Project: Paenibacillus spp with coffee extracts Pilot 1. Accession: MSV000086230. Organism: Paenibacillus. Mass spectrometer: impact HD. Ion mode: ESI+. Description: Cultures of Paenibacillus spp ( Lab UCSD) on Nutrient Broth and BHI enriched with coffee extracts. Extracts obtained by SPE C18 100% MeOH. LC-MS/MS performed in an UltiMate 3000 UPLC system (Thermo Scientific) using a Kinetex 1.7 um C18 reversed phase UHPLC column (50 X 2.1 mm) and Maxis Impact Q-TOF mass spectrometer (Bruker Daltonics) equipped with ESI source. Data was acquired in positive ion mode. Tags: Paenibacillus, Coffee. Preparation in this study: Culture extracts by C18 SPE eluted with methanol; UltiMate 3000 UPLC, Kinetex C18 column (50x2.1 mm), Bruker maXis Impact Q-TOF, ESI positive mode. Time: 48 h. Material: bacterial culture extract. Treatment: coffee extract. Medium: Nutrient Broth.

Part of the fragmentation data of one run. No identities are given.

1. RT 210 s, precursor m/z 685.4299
70.0319 135
86.0654 131
183.1295 877
184.1329 116
211.1268 999
212.1300 139
217.1168 419
229.1379 184
231.1545 230
245.1140 632
246.1170 109
324.2178 342
342.1721 251
360.1816 100
441.3025 469
442.3042 142
455.2603 219
685.4305 228

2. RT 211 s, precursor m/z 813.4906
183.1294 655
211.1266 832
217.1168 490
226.1030 473
231.1545 302
245.1137 187
324.2182 394
345.1819 397
373.1788 244
441.2443 144
441.3018 999
442.2418 167
442.3045 230
470.2340 270
555.3268 180
583.3234 377
696.4100 298
813.4912 472

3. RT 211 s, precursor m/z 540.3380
70.0316 226
84.0495 145
86.0658 999
110.0437 178
120.0547 430
129.0765 201
136.0520 174
155.0595 125
170.0386 128
183.1313 171
184.1485 186
197.1078 124
199.1625 143
211.1286 150
218.1349 245
229.1397 215
245.1701 135
296.1484 216

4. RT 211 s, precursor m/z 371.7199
70.0317 221
86.0658 496
118.0592 222
120.0542 230
127.0609 579
155.0588 999
183.1291 869
195.1300 232
211.1257 267
217.1169 366
223.1276 169
245.1130 159
256.1286 199
274.1421 161
284.1270 797
302.1384 214
370.1570 139
370.2048 164

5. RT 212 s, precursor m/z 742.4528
127.0611 191
155.0590 521
183.1294 866
211.1267 999
217.1163 139
231.1542 309
245.1136 147
284.1273 276
302.1388 222
324.2179 373
371.2010 157
399.1962 243
441.3022 706
442.3048 188
484.2878 221
512.2842 244
625.3707 229
742.4512 217

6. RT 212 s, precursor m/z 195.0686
69.0106 20
83.0295 61
98.0309 15
109.0125 53
110.0435 310
111.0265 17
123.0168 173
124.0364 17
125.0459 55
137.0465 29
138.0418 999
139.0469 35
151.0637 126
152.0682 25
154.0492 14
165.0819 16
166.0894 47
195.0686 232

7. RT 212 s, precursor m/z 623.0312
269.9220 53
289.9324 55
290.9161 48
331.9444 111
351.9517 87
353.9475 47
393.9647 224
395.9598 48
413.9711 169
415.9674 134
455.9825 203
457.9778 61
475.9898 220
477.9853 372
540.0040 999
541.0052 75
558.0152 336
623.0317 745

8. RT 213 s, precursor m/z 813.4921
86.0652 318
120.0541 284
183.1295 734
197.1091 204
211.1269 999
217.1171 275
226.1021 207
229.1373 511
324.2188 408
329.1670 225
345.1829 236
360.1817 398
374.1656 208
441.3021 620
442.3037 218
491.2856 283
584.3126 234
813.4839 312

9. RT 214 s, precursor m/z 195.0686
69.0116 13
83.0290 45
97.0098 14
98.0312 21
109.0118 35
110.0436 246
123.0165 186
123.0637 14
125.0465 28
137.0470 15
138.0416 999
139.0461 36
151.0641 75
152.0703 18
154.0507 27
166.0893 31
167.0946 14
195.0679 276

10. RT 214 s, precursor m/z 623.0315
269.9228 48
287.9344 52
289.9298 72
291.9270 48
331.9447 119
351.9505 80
373.9564 50
393.9640 240
413.9712 151
415.9655 134
455.9830 202
457.9803 57
475.9902 230
477.9846 377
540.0036 999
541.0064 105
558.0146 337
623.0315 771

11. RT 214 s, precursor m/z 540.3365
70.0312 73
86.0657 999
110.0427 72
120.0545 122
129.0768 148
155.0585 95
183.0566 75
183.1305 119
199.1612 203
207.0947 236
211.1278 120
226.1028 175
229.1384 105
245.1704 313
268.1506 107
296.1475 229
329.1638 116
381.2425 69

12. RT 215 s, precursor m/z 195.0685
69.0104 14
81.0134 19
83.0298 75
98.0310 13
109.0125 62
110.0434 262
111.0630 19
123.0165 178
123.0663 16
125.0445 12
136.0259 12
137.0457 35
138.0418 999
139.0456 40
151.0628 51
154.0427 17
166.0873 26
195.0688 269

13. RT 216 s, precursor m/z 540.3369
86.0655 999
87.0689 77
120.0542 94
129.0764 72
155.0594 91
183.0557 101
183.1273 71
199.1622 144
207.0941 128
211.1275 74
226.1010 111
227.1591 90
245.1704 361
246.1727 68
268.1521 110
296.1488 201
329.1657 53
381.2422 93

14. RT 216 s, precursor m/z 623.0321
125.9655 43
269.9235 43
289.9299 71
331.9439 114
351.9503 89
373.9578 45
393.9629 217
395.9607 43
413.9715 136
415.9673 128
455.9820 168
457.9783 63
475.9895 218
477.9839 353
540.0042 999
541.0071 75
558.0154 321
623.0320 767

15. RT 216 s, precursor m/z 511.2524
70.0319 108
86.0654 93
110.0433 80
116.0443 75
120.0536 86
129.0777 55
130.0404 162
136.0503 55
183.1290 53
221.1110 45
227.1011 999
228.1039 157
229.1380 99
231.1070 39
255.0983 729
256.1024 196
283.0940 132
284.0986 39

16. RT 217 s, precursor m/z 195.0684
69.0104 21
70.0308 13
83.0289 69
91.0252 17
98.0310 19
109.0115 35
110.0440 310
111.0271 17
123.0165 152
123.0666 14
125.0446 16
137.0462 39
138.0418 999
139.0443 29
151.0633 47
154.0499 29
166.0883 17
195.0688 262

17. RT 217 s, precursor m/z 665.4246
86.0656 999
116.0434 201
166.1002 112
183.1295 362
185.1457 123
199.1619 186
211.1260 299
215.1219 197
229.1382 358
310.2020 326
338.1980 938
339.2000 208
342.2299 208
423.2912 523
424.2955 155
451.2864 761
452.2884 310
550.3563 134

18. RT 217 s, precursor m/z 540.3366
84.0496 151
86.0653 999
110.0434 168
120.0545 334
129.0766 162
136.0509 113
155.0589 130
166.0654 95
183.1273 89
199.1622 146
207.0954 92
211.1250 113
244.1130 91
245.1136 88
245.1697 222
296.1498 140
538.1616 85
538.2519 90

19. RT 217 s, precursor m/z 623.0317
269.9249 48
289.9305 72
290.9138 54
331.9445 135
351.9514 77
353.9468 46
373.9565 52
393.9641 212
413.9713 165
415.9682 133
455.9825 195
457.9781 55
475.9892 230
477.9854 378
540.0033 999
541.0060 94
558.0140 335
623.0312 777

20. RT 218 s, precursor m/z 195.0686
69.0124 21
70.0317 17
83.0292 74
98.0303 23
109.0112 48
110.0181 13
110.0438 304
111.0290 26
123.0165 205
125.0458 29
132.9331 15
138.0419 999
139.0432 38
151.0639 58
154.0497 35
165.0811 20
166.0866 17
195.0683 278

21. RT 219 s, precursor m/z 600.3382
70.0312 98
86.0657 247
110.0435 112
116.0439 215
120.0547 999
121.0581 128
129.0773 85
163.0154 62
183.1293 104
197.1096 104
225.1071 83
229.1378 374
230.1427 77
233.1476 75
259.1287 63
344.1848 65
372.1845 141
373.1833 75

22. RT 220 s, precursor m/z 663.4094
70.0319 118
86.0654 34
120.0535 23
136.0509 19
183.1296 208
184.1320 28
197.1089 30
211.1260 54
225.1070 26
229.1387 999
230.1414 144
239.1239 69
322.1658 272
323.1689 60
342.2290 25
407.2586 41
435.2558 35
439.2861 36

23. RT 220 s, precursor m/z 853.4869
183.1296 999
184.1320 120
211.1266 380
217.1176 104
229.1392 107
231.1545 114
266.1001 348
324.2174 221
385.1797 733
386.1832 149
413.1758 761
414.1782 189
441.3026 364
510.2312 352
595.3228 380
596.3257 119
623.3192 418
624.3216 170

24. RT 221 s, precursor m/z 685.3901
86.0666 31
110.0438 55
120.0536 52
129.0768 23
136.0505 27
183.1295 53
184.0898 41
211.1260 52
229.1388 47
429.2427 33
461.2702 39
462.2684 25
475.2555 40
572.3055 294
573.3055 91
682.3405 24
683.3521 22
685.3920 999

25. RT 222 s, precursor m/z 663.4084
70.0314 145
86.0654 29
110.0436 19
120.0539 38
136.0516 18
183.1290 242
184.1327 28
197.1107 43
211.1276 51
225.1067 28
229.1384 999
230.1427 156
239.1237 82
322.1661 304
323.1675 59
407.2594 30
435.2526 37
439.2858 30

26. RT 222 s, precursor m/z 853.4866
183.1292 999
211.1265 590
217.1162 241
229.1384 152
231.1536 189
266.1000 370
324.2183 311
385.1787 587
413.1757 638
414.1786 160
441.3013 669
442.3058 137
510.2316 251
595.3220 336
596.3262 139
623.3186 339
624.3222 138
625.3693 137

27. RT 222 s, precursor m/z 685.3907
86.0664 148
110.0434 221
116.0432 76
120.0546 232
129.0775 123
136.0512 134
183.1294 193
211.1274 104
217.1139 76
229.1379 91
245.1121 85
360.1819 74
462.2695 85
475.2468 80
572.3038 380
573.3124 77
683.3592 94
685.3905 999

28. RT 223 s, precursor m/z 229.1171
79.0230 98
81.0117 78
91.0228 72
103.0266 137
105.0415 999
110.0207 173
115.0265 82
125.0456 771
136.0392 57
144.0600 55
157.0524 54
161.0465 73
182.0752 92
183.0506 58
184.0526 60
186.0696 94
213.0883 63
229.1194 98

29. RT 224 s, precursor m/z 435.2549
70.0317 61
86.0663 60
110.0432 79
116.0439 80
120.0544 84
129.0767 69
151.1000 401
152.1043 89
179.0970 109
207.0949 999
208.0985 138
222.0930 219
229.1367 85
289.1746 66
292.1925 75
335.1846 472
336.1879 101
435.2595 51

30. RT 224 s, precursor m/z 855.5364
86.0660 289
120.0546 251
183.1295 950
211.1262 949
217.1177 377
229.1386 527
231.1539 283
239.1591 217
245.1109 326
324.2191 688
387.2315 268
439.2850 283
441.3026 999
484.2891 269
512.2858 243
625.3698 440
852.4130 228
855.5380 723

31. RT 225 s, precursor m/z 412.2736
70.0315 357
86.0656 98
110.0431 216
120.0547 139
129.0750 110
137.0358 142
154.0995 999
155.1003 122
167.0939 78
182.0976 707
183.1004 172
183.1308 116
195.0651 95
204.0896 90
218.1361 285
228.0862 79
245.0809 77
410.1547 89

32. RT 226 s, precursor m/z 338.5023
70.0314 188
84.0499 257
110.0435 999
120.0552 167
129.0760 333
130.0612 175
146.0779 130
147.0892 319
152.1209 391
153.0778 170
156.0542 133
180.0818 166
231.1071 177
244.1492 493
254.1831 253
300.1889 189
308.1866 375
336.1136 137

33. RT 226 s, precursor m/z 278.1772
91.0240 449
105.0415 527
115.0271 145
117.0431 605
129.0442 229
155.0628 376
178.0573 298
179.0646 368
191.0662 999
192.0721 253
193.0811 148
203.0670 378
204.0746 343
205.0827 515
217.0834 131
218.0919 643
233.1163 598
278.1771 237

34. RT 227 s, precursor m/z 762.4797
70.0323 171
86.0658 131
120.0536 110
156.0561 58
183.1289 559
184.1325 71
211.1267 247
229.1389 999
230.1412 152
278.1780 67
324.1836 90
398.1640 69
421.2385 377
422.2473 77
439.2847 160
506.3283 105
534.3260 109
760.4111 75

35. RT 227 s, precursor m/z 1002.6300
180.0827 20
211.1259 14
229.1417 14
293.1765 16
364.2539 11
392.2499 15
439.2834 12
487.2876 11
489.3040 13
493.2986 14
574.3554 14
590.3509 13
687.4092 14
760.4616 17
889.5487 10
984.6165 14
1000.5222 13
1002.6283 999

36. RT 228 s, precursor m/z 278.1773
91.0242 548
105.0417 524
115.0270 166
117.0431 598
129.0446 237
155.0629 359
178.0575 318
179.0650 360
191.0663 999
192.0724 256
193.0814 161
203.0674 368
204.0744 323
205.0826 509
217.0844 134
218.0920 679
233.1164 578
278.1769 253

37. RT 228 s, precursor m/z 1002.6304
120.0528 14
211.1267 15
229.1403 17
293.1749 17
390.2268 22
392.2495 13
489.3015 28
572.3371 14
590.3547 22
671.4119 23
689.4254 18
758.4508 19
760.4608 38
761.4672 15
873.5446 19
999.4584 14
1000.4230 14
1002.6299 999

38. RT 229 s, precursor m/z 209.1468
70.0317 70
95.0188 59
98.0305 120
110.0422 97
123.0288 700
124.0366 319
125.0455 135
137.0446 100
138.1035 130
139.0615 113
139.0981 63
153.0793 57
154.0511 182
164.0744 68
166.0890 191
167.0967 999
183.1298 93
209.1474 250

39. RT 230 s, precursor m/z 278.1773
91.0239 490
105.0417 505
115.0271 147
117.0431 616
129.0446 223
155.0631 388
178.0572 320
179.0652 327
191.0662 999
192.0715 280
193.0814 163
203.0672 355
204.0742 333
205.0827 485
217.0839 154
218.0920 622
233.1162 545
278.1768 241

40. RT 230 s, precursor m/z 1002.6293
86.0646 52
136.0505 28
163.0178 41
180.0820 29
183.1273 41
229.1367 66
244.1154 30
258.1001 27
293.1725 29
310.2025 27
590.3547 32
758.4432 29
760.4713 53
999.5405 36
1000.4420 43
1000.4861 42
1000.6104 33
1002.6295 999

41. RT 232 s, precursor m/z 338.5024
70.0323 302
81.0000 123
110.0439 999
120.0533 353
129.0782 245
130.0608 128
147.0886 345
153.0756 130
156.0517 158
180.0838 145
182.0963 204
188.0481 155
217.1168 160
244.1508 585
245.1529 114
248.1358 115
249.1173 131
266.1461 114

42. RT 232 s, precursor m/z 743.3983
70.0316 208
86.0657 323
120.0547 145
136.0525 122
155.0598 127
183.1293 758
184.0862 191
211.1265 810
212.1304 124
229.1385 314
281.1361 779
282.1380 164
283.0981 170
316.1751 999
317.1793 196
338.1977 150
428.2072 154
741.3749 164

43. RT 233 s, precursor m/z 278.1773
91.0240 357
105.0413 620
115.0283 147
117.0436 620
129.0447 235
155.0631 413
168.0437 292
178.0574 288
179.0645 407
191.0662 999
192.0703 211
193.0808 138
203.0673 439
204.0753 331
205.0830 484
218.0925 646
233.1158 598
278.1750 252

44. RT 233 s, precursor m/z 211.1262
70.0310 122
81.0125 71
82.0213 139
95.0310 76
96.0396 62
98.0307 101
110.0441 136
114.0641 67
123.0287 69
124.0367 190
125.0815 999
138.1031 159
139.0626 359
149.0836 61
154.0512 128
167.0958 109
209.1472 152
211.1253 150

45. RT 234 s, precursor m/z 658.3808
70.0318 181
86.0651 97
110.0440 56
120.0542 123
136.0498 54
159.0716 58
183.1290 120
211.1267 67
217.1157 169
229.1388 999
230.1389 147
244.1179 60
245.1122 109
283.1517 286
284.1556 65
473.2729 91
656.2501 53
656.3169 59

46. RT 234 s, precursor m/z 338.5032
70.0316 464
84.0501 194
110.0428 999
114.0284 350
120.0560 242
129.0764 246
130.0622 155
147.0901 353
150.0678 111
159.0675 126
182.0975 385
205.0559 120
217.1140 165
231.1053 141
233.0564 142
244.1502 393
266.1459 144
336.1177 140

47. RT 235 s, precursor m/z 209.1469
69.0108 29
70.0323 12
81.0127 23
82.0210 159
83.0282 23
95.0309 21
111.0289 24
123.0647 12
124.0375 14
125.0816 999
126.0848 42
139.0621 39
149.0831 28
153.0782 15
167.0964 107
179.0968 22
191.1354 14
209.1470 181

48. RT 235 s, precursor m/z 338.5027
70.0316 332
81.0008 193
84.0514 175
86.0658 152
110.0437 999
120.0527 212
129.0774 412
147.0878 233
180.1177 161
180.1555 190
182.0956 340
188.0527 128
192.0820 115
205.0560 130
231.1096 156
233.0579 162
244.1508 389
251.0674 155

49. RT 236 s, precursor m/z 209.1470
69.0119 25
70.0318 32
81.0129 29
82.0209 151
83.0279 25
98.0296 19
111.0275 24
124.0365 36
125.0815 999
126.0844 58
138.1032 32
139.0633 46
149.0831 27
153.0795 24
154.0513 21
167.0965 109
179.0975 31
209.1461 157

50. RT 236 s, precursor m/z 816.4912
86.0655 126
136.0512 999
137.0535 78
157.1120 76
185.1084 82
235.0924 137
245.1711 100
310.2022 91
338.1979 519
339.2016 102
348.1834 106
473.2723 273
474.2740 76
501.2664 780
502.2700 272
572.3059 614
573.3094 235
685.3926 72

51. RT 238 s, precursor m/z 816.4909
86.0657 132
136.0511 999
137.0543 83
185.1082 93
235.0915 100
245.1703 91
249.1454 52
310.2014 70
338.1980 453
339.2004 76
348.1826 65
473.2727 243
474.2766 77
501.2672 594
502.2695 196
572.3062 440
573.3091 184
685.3911 54

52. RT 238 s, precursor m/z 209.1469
69.0109 42
70.0320 48
82.0210 113
83.0288 38
95.0304 29
98.0315 49
111.0269 32
124.0369 32
125.0816 999
126.0830 36
138.1048 47
139.0622 41
148.0768 30
149.0831 39
154.0516 56
167.0965 114
183.1276 28
209.1466 137

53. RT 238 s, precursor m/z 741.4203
86.0656 24
183.1305 45
211.1260 44
227.1008 128
228.1051 21
231.1536 47
255.0984 552
256.1021 82
283.0949 999
284.0984 192
380.1526 866
381.1555 253
382.1591 29
465.2444 86
466.2480 27
493.2409 199
494.2433 76
606.3273 31

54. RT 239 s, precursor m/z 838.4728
86.0659 32
120.0555 58
136.0503 34
183.1269 21
211.1290 36
229.1391 52
283.0875 20
612.3000 48
679.3787 20
680.3889 25
725.3893 158
726.3868 63
834.4645 32
835.4097 57
835.4678 35
836.2966 19
836.4241 48
838.4708 999

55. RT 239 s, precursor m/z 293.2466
93.0394 14
95.0307 17
105.0415 25
108.0390 20
109.0489 22
110.0443 16
120.0541 16
134.0698 22
135.0662 22
136.0756 103
137.0825 32
150.0924 75
151.0997 530
152.1039 58
178.1247 52
193.1508 999
194.1539 130
293.2462 135

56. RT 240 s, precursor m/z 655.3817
70.0319 187
86.0656 54
120.0553 46
156.0807 53
183.1291 615
184.1314 110
211.1257 326
212.1285 52
228.1542 712
229.1532 105
245.1118 42
281.1364 999
282.1407 149
347.1571 48
400.2119 44
428.2123 239
429.2162 92
525.2648 58

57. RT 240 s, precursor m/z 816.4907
86.0655 177
136.0513 999
137.0538 99
185.1075 86
211.1256 59
229.1391 70
235.0910 78
245.1716 97
310.2015 69
338.1970 413
339.2001 85
473.2719 213
474.2743 80
501.2675 602
502.2716 145
503.2699 65
572.3065 397
573.3072 175

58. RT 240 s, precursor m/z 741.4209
70.0314 32
86.0657 73
183.1301 95
211.1261 40
227.1008 104
229.1379 110
255.0997 420
256.1006 68
257.1108 33
281.1358 33
283.0954 999
284.0992 186
380.1530 707
381.1549 169
382.1616 43
465.2471 65
493.2396 163
494.2397 44

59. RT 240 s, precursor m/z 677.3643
70.0312 16
86.0661 16
116.0438 20
120.0546 24
136.0510 23
183.1291 18
217.1145 17
226.1375 20
229.1375 27
245.1132 15
250.1378 20
263.1255 16
422.1981 52
423.2057 15
494.2714 225
495.2713 61
674.3603 15
677.3639 999

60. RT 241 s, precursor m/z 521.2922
86.0658 35
110.0447 24
120.0552 32
129.0756 28
136.0516 22
195.0688 31
224.0740 35
225.1060 34
249.1065 25
277.1023 34
295.1152 617
296.1191 105
338.1949 47
362.1963 124
408.2040 999
409.2077 272
410.2099 28
521.2917 804

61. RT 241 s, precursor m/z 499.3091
70.0318 126
84.0494 89
86.0657 999
87.0702 82
103.0270 76
110.0447 127
120.0541 129
129.0772 77
132.0768 103
156.0804 275
157.1120 181
185.1111 78
195.0691 116
245.1700 169
255.1182 151
256.1201 80
350.1614 103
497.2488 70

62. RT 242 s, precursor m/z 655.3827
70.0307 229
86.0661 137
120.0542 131
129.0776 89
183.1299 918
184.1329 124
211.1265 380
228.1549 800
229.1379 258
245.1133 97
281.1366 999
282.1400 191
307.1783 82
428.2114 190
429.2145 106
539.2822 86
652.3670 152
653.3690 98

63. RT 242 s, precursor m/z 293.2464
93.0400 15
105.0427 20
108.0394 41
109.0497 16
110.0433 18
120.0542 20
135.0668 21
136.0752 108
137.0805 21
150.0924 72
151.0994 460
152.1028 47
165.1154 15
176.1222 20
178.1258 46
193.1507 999
194.1544 125
293.2459 131

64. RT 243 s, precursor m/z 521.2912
86.0648 53
110.0429 38
120.0537 41
129.0769 48
180.0810 32
195.0690 56
225.1032 41
277.1038 33
295.1151 639
296.1198 60
338.1953 49
362.1980 109
363.1995 38
407.2186 38
408.2039 999
409.2081 237
410.2116 34
521.2904 808

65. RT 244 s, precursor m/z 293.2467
70.0327 80
86.0647 68
91.0250 61
103.0229 58
105.0405 65
110.0433 189
120.0559 65
136.0733 112
145.0385 60
150.0322 60
150.0900 68
151.1003 532
165.1150 81
167.0579 68
193.1506 999
194.1520 160
207.1667 251
251.1603 101

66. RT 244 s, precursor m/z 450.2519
70.0323 64
86.0651 101
110.0449 121
120.0551 81
129.0761 112
160.0542 105
169.0575 64
179.0984 101
195.0686 95
207.0958 296
224.0721 200
232.1155 66
267.1543 93
337.0129 234
337.1640 999
338.1697 217
448.1774 80
450.2529 634

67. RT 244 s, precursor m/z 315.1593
84.0487 29
95.0310 27
103.0263 45
105.0415 42
107.0202 24
111.0279 25
129.0762 23
131.0243 24
137.0465 82
138.0543 288
139.0585 34
151.0641 57
152.0708 36
166.0881 28
167.0964 999
168.0996 126
271.1671 41
315.1591 92

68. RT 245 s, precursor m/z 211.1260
70.0319 357
86.0646 91
98.0317 363
110.0426 274
124.0384 119
125.0818 377
127.0600 92
138.1028 351
139.0623 160
154.0522 210
167.0374 219
169.0553 999
170.0582 137
183.1271 163
192.0508 130
193.0563 883
209.1490 120
211.1263 351

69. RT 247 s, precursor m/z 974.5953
70.0350 18
86.0668 27
120.0543 41
183.1272 24
203.0649 19
211.1314 20
229.1388 32
251.1215 18
709.4490 24
734.4445 18
861.5094 25
862.5114 26
971.3670 20
971.5455 25
972.3940 22
972.4552 32
972.5316 32
974.5942 999

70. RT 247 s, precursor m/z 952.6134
225.1072 523
229.1398 287
310.2011 251
338.1978 999
339.1984 188
393.2425 250
409.2780 185
437.2709 732
520.3120 687
538.3210 596
539.3179 217
619.3812 903
620.3807 415
637.3923 300
708.4295 823
709.4290 352
949.5777 886
950.5833 440

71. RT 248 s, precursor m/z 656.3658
70.0317 160
71.0348 13
86.0658 23
110.0432 15
120.0558 19
129.0772 14
156.0794 30
183.1298 57
211.1266 13
217.1152 24
225.1439 17
229.1390 999
230.1412 131
253.1397 19
281.1367 404
282.1393 87
400.2163 15
428.2132 32

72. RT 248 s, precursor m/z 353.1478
70.0309 89
84.0490 73
110.0424 148
111.0460 53
120.0558 68
123.0894 61
128.0453 85
129.0760 59
136.0873 53
144.0573 50
145.0775 66
151.0610 50
163.0604 47
164.0861 68
196.1132 48
243.0934 47
278.1976 47
353.1481 999

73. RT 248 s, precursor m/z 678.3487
86.0660 37
120.0527 33
183.1289 20
207.0976 17
208.0797 19
229.1373 51
245.1126 24
285.1065 19
382.1647 82
422.1985 53
468.2073 54
495.2547 108
496.2554 41
564.2740 23
565.2624 441
566.2663 125
567.2697 33
678.3486 999

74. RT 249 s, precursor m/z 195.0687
69.0101 12
81.0127 11
83.0287 72
97.0097 10
98.0307 11
109.0111 36
110.0431 283
111.0271 17
123.0166 174
124.0857 11
132.9326 13
138.0420 999
139.0449 34
154.0499 25
195.0687 252
